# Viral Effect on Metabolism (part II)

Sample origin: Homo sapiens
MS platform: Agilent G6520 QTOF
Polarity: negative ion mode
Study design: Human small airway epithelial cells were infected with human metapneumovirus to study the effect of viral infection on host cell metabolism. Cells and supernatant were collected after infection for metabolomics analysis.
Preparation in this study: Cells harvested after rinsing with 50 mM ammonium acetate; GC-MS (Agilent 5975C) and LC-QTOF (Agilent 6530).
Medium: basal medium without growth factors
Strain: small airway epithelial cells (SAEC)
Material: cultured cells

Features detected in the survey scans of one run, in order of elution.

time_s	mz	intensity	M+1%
1754	564.342	1.6e3	-
1756	555.199	2.0e3	-
1756	365.236	2.0e3	-
1757	325.027	3.5e3	-
1757	315.252	2.0e3	-
1757	195.043	2.0e3	-
1758	254.074	1.7e3	-
1759	257.048	2.0e3	-
1759	609.364	1.9e3	-
1760	289.075	1.7e3	-
1761	132.014	2.6e3	-
1761	446.272	1.8e3	-
1764	263.048	3.0e3	-
1764	287.047	2.2e3	-
1764	462.281	1.8e3	-
1766	269.243	2.2e3	-
1766	254.076	2.0e3	-
1766	372.111	2.0e3	-
1766	474.284	1.9e3	-
1767	555.208	2.3e3	-
1768	325.026	3.9e3	24
1768	304.172	2.3e3	-
1768	347.194	1.6e3	-
1769	339.035	3.0e3	-
1769	268.152	2.5e3	-
1770	281.248	3.7e3	-
1770	263.105	2.4e3	-
1770	287.051	1.6e3	-
1772	463.294	2.0e3	-
1773	134.975	2.0e3	-
1774	391.239	2.1e3	-
1776	291.104	3.4e3	-
1777	327.018	2.1e3	-
1777	417.269	1.8e3	-
1777	366.110	1.6e3	-
1778	337.232	1.9e3	-
1781	446.276	1.9e3	-
1781	254.078	1.7e3	-
1782	156.954	2.7e3	-
1782	258.923	2.5e3	-
1782	369.104	2.2e3	35
1782	352.092	1.7e3	-
1784	195.040	2.1e3	-
1785	307.019	2.2e3	-
1785	322.216	2.1e3	-
1786	210.919	1.9e3	-
1786	257.048	1.8e3	-
1787	344.990	4.5e3	-
1787	435.278	2.2e3	-
1787	315.251	1.9e3	-
1787	327.014	1.7e3	-
1788	462.282	1.7e3	-
1788	297.033	1.6e3	-
1789	248.062	2.3e3	-
1789	599.375	2.0e3	-
1789	377.190	1.9e3	-
1789	487.282	1.9e3	-
1789	244.989	1.9e3	-
1791	254.023	2.3e3	-
1791	334.145	2.3e3	-
1791	327.019	1.8e3	-
1791	223.025	1.7e3	-
1792	268.154	2.4e3	-
1793	307.163	1.8e3	-
1798	117.001	1.7e3	-
1799	463.291	2.3e3	-
1800	459.309	2.8e3	-
1801	301.076	1.7e3	-
1804	434.293	2.8e3	-
1804	476.314	1.7e3	-
1805	334.147	2.2e3	-
1805	307.017	2.1e3	-
1806	307.022	2.3e3	-
1806	268.151	2.1e3	-
1806	446.276	2.1e3	-
1806	261.126	2.0e3	-
1806	365.239	2.0e3	-
1806	435.271	1.7e3	-
1809	263.045	3.6e3	-
1809	254.024	2.4e3	-
1809	236.048	2.1e3	-
1810	261.128	2.3e3	-
1810	474.278	1.7e3	-
1811	461.293	2.6e3	-
1811	337.233	1.9e3	-
1811	417.265	1.8e3	-
1813	352.089	1.6e3	-
1814	463.292	1.8e3	-
1815	194.986	2.5e3	-
1815	391.241	2.2e3	-
1817	289.077	2.1e3	-
1818	188.940	1.9e3	-
1820	176.984	2.5e3	-
1820	269.245	2.5e3	-
1820	248.060	2.4e3	-
1820	504.233	2.3e3	-
1820	341.030	1.6e3	-
1821	195.043	2.1e3	-
1821	443.090	1.8e3	-
1821	279.134	1.7e3	-
1824	435.278	1.9e3	-
1825	344.989	3.4e3	-
1826	344.992	3.6e3	-
1826	285.197	2.0e3	-
1827	383.126	2.0e3	-
1828	263.105	2.4e3	-
1828	254.076	1.9e3	-
1830	222.034	2.8e3	-
1830	417.265	1.7e3	-
1833	117.000	2.0e3	-
1834	277.056	1.7e3	-
1834	591.338	1.6e3	-
1835	210.919	1.7e3	-
1836	297.034	1.8e3	-
1836	352.089	1.7e3	-
1837	334.146	2.5e3	-
1838	297.156	3.8e3	-
1838	377.191	1.8e3	-
1840	248.060	2.5e3	-
1840	345.091	2.2e3	-
1840	337.235	2.0e3	-
1840	289.120	1.7e3	-
1841	435.276	1.7e3	-
1842	377.185	1.8e3	-
1843	372.111	2.0e3	-
1845	555.209	1.8e3	-
1846	391.241	2.0e3	-
1846	341.025	1.7e3	-
1848	269.247	2.7e3	-
1848	449.283	1.9e3	-
1851	434.285	2.3e3	-
1852	307.021	2.3e3	-
1853	291.104	2.9e3	-
1853	449.290	1.8e3	-
1853	446.271	1.7e3	-
1855	555.199	2.2e3	-
1855	504.239	1.8e3	-
1857	289.077	1.7e3	-
1858	339.199	2.5e3	-
1860	383.123	2.1e3	-
1861	307.161	1.7e3	-
1861	341.031	1.6e3	-
1862	156.951	2.8e3	-
1862	263.104	2.2e3	-
1862	307.017	2.2e3	-
1862	289.074	2.2e3	-
1862	352.088	1.8e3	-
1863	397.138	2.5e3	-
1863	287.050	1.8e3	-
1864	434.287	2.2e3	-
1865	365.244	1.6e3	-
1867	261.127	2.1e3	-
1868	195.041	1.8e3	-
1869	195.038	1.9e3	-
1869	377.190	1.8e3	-
1869	254.078	1.6e3	-
1870	307.022	2.2e3	-
1871	279.137	1.6e3	-
1872	449.286	1.9e3	-
1874	341.028	1.7e3	-
1876	369.104	1.9e3	-
1877	345.089	2.0e3	-
1877	463.292	1.9e3	-
1877	289.079	1.8e3	-
1879	287.102	2.4e3	-
1880	248.059	2.5e3	-
1880	195.039	1.9e3	-
1881	263.047	2.9e3	-
1881	268.152	2.3e3	-
1881	575.275	1.8e3	-
1883	307.020	2.3e3	-
1883	575.270	1.7e3	52
1884	344.994	2.4e3	-
1884	269.246	2.3e3	-
1884	372.110	1.9e3	-
1885	287.047	1.9e3	-
1885	297.242	1.6e3	-
1886	339.034	3.1e3	-
1886	271.227	1.6e3	-
1887	322.214	2.4e3	-
1888	473.286	2.0e3	-
1889	269.245	2.6e3	-
1890	156.952	2.8e3	-
1890	236.049	2.4e3	-
1891	263.101	2.3e3	-
1891	261.124	1.9e3	-
1893	391.237	1.9e3	-
1894	183.011	2.2e3	-
1894	449.284	1.8e3	-
1895	263.047	3.3e3	-
1895	461.293	2.7e3	-
1897	120.035	4.1e3	-
1897	446.274	1.8e3	-
1897	307.164	1.7e3	-
1899	463.291	1.6e3	-
1900	294.990	1.6e3	-
1901	223.029	2.2e3	-
1901	377.190	1.9e3	-
1903	261.127	2.6e3	-
1903	475.301	2.2e3	-
1903	555.204	2.1e3	-
1904	461.292	2.2e3	-
1906	341.026	1.7e3	-
1907	234.051	3.0e3	-
1908	504.238	2.2e3	-
1909	268.152	2.1e3	-
1909	473.285	2.0e3	-
1910	439.113	3.0e3	-
1910	447.274	2.5e3	-
1912	369.104	1.9e3	-
1915	377.185	1.8e3	-
1916	271.228	1.7e3	-
1917	285.259	1.6e3	-
1918	254.075	1.8e3	-
1919	263.105	2.3e3	-
1920	383.119	1.7e3	-
1922	289.121	1.7e3	-
1923	475.294	1.6e3	-
1924	279.132	1.9e3	-
1924	326.188	1.8e3	-
1926	223.027	2.0e3	-
1926	391.236	1.8e3	-
1928	339.200	2.5e3	-
1928	307.017	2.1e3	-
1928	263.101	1.9e3	-
1929	176.931	2.0e3	-
1929	244.988	1.8e3	-
1930	315.253	1.9e3	-
1930	157.085	1.6e3	-
1931	222.034	3.1e3	-
1931	461.291	2.2e3	-
1931	475.303	1.6e3	-
1932	248.059	2.6e3	-
1933	307.163	1.9e3	-
1935	352.085	1.6e3	-
1937	449.284	1.9e3	-
1938	345.091	1.8e3	-
1939	277.054	1.8e3	-
1940	248.058	2.5e3	-
1940	327.016	2.0e3	-
1940	555.201	1.8e3	-
1940	297.242	1.7e3	-
1940	443.088	1.6e3	-
1941	344.993	2.4e3	-
1941	339.199	2.4e3	-
1941	244.986	1.7e3	-
1942	312.174	2.1e3	-
1942	337.233	2.0e3	-
1943	315.254	1.7e3	-
1944	156.955	2.0e3	-
1945	575.270	1.8e3	-
1945	391.087	1.7e3	-
1947	459.307	2.0e3	-
1948	223.031	1.9e3	-
1949	263.045	3.5e3	-
1950	269.244	2.3e3	-
1950	289.119	1.7e3	-
1951	390.249	1.7e3	-
1952	307.024	2.0e3	-
1952	315.250	1.7e3	-
1952	285.260	1.6e3	-
1956	344.992	2.3e3	-
1956	377.189	1.8e3	-
1957	178.047	1.7e3	-
1958	116.999	1.8e3	-
1959	156.952	2.9e3	-
1959	383.122	2.0e3	-
1959	287.046	1.9e3	-
1960	234.052	2.6e3	-
1961	391.239	1.8e3	-
1961	279.136	1.7e3	-
1962	248.060	2.8e3	-
1962	473.287	2.2e3	-
1963	263.048	3.5e3	-
1963	165.023	2.7e3	-
1964	261.129	2.0e3	-
1964	383.128	1.8e3	41
1965	366.052	1.7e3	-
1965	341.028	1.6e3	-
1966	268.151	2.2e3	-
1967	271.229	1.6e3	-
1968	305.142	1.7e3	-
1968	489.300	1.6e3	-
1969	372.112	2.1e3	-
1969	365.248	1.7e3	-
1970	397.138	2.5e3	43
1974	434.292	1.7e3	-
1976	439.114	2.3e3	-
1976	344.996	1.9e3	-
1977	446.277	1.7e3	-
1978	248.060	2.3e3	-
1980	287.102	2.7e3	-
1980	116.998	1.6e3	-
1981	254.076	1.9e3	-
1982	555.204	1.8e3	-
1982	134.973	1.8e3	-
1983	569.216	1.7e3	-
1985	383.122	1.9e3	-
1986	223.030	1.9e3	-
1987	291.104	3.3e3	-
1988	279.138	1.9e3	-
1990	275.220	2.1e3	-
1990	307.161	2.0e3	-
1990	377.190	1.8e3	-
1990	326.187	1.7e3	-
1993	145.034	1.8e3	-
1994	263.044	3.5e3	-
1994	291.099	2.7e3	-
1994	337.231	1.8e3	-
1995	459.308	2.0e3	-
1995	461.296	1.7e3	-
1996	261.126	1.9e3	-
1998	156.953	2.2e3	-
1999	269.246	2.4e3	-
2000	391.237	1.7e3	-
2001	263.103	2.3e3	-
2001	279.134	1.8e3	-
2001	555.210	1.6e3	-
2002	271.028	3.9e3	-
2002	369.104	1.6e3	-
2003	327.017	1.7e3	-
2004	289.119	1.8e3	-
2005	287.047	1.7e3	-
2006	223.028	1.8e3	-
2006	261.125	1.7e3	-
2007	337.234	2.1e3	-
2007	391.235	1.7e3	-
2012	473.284	1.9e3	-
2012	377.189	1.7e3	-
2013	156.956	2.3e3	-
2016	261.126	2.1e3	-
2016	279.136	1.9e3	-
2016	244.987	1.7e3	-
2017	383.125	1.6e3	-
2018	195.045	1.8e3	-
2019	248.059	2.9e3	-
2020	449.284	1.6e3	-
2021	263.104	1.9e3	-
2021	377.185	1.7e3	-
2021	555.208	1.7e3	-
2024	269.246	2.5e3	-
2025	271.026	3.5e3	-
2027	263.046	3.5e3	-
2027	265.031	1.6e3	-
2029	117.000	1.8e3	-
2030	230.992	5.2e3	-
2031	287.047	2.0e3	-
2033	254.024	1.8e3	-
2034	263.101	2.1e3	-
2034	344.995	1.9e3	-
2034	261.128	1.8e3	-
2035	271.028	4.0e3	-
2035	337.233	1.9e3	-
2035	341.027	1.8e3	-
2036	156.957	2.1e3	-
2036	271.228	1.7e3	-
2038	397.142	2.1e3	-
2045	446.274	1.6e3	-
2045	555.205	1.6e3	-
2046	289.116	1.7e3	-
2047	327.014	2.1e3	-
2047	326.188	1.7e3	-
2048	315.253	2.1e3	-
2050	195.043	1.9e3	-
2051	194.986	2.3e3	-
2052	262.077	2.2e3	-
2052	285.261	1.7e3	-
2055	473.285	1.7e3	-
2058	244.987	1.8e3	-
2060	263.105	2.0e3	-
2061	156.952	2.2e3	-
2065	223.027	2.0e3	-
2067	291.102	2.9e3	-
2067	301.075	1.6e3	-
2070	254.075	2.0e3	-
2070	254.025	1.9e3	-
2071	268.153	1.8e3	-
2072	339.199	2.5e3	-
2072	279.134	2.0e3	-
2072	305.140	1.7e3	-
2072	307.165	1.7e3	-
2074	263.102	2.1e3	-
2075	337.233	2.1e3	-
2078	339.202	2.1e3	-
2081	555.204	1.7e3	-
2082	327.014	1.6e3	-
2084	195.042	1.8e3	-
2088	285.263	1.7e3	-
2090	279.134	1.6e3	-
2096	263.048	2.8e3	-
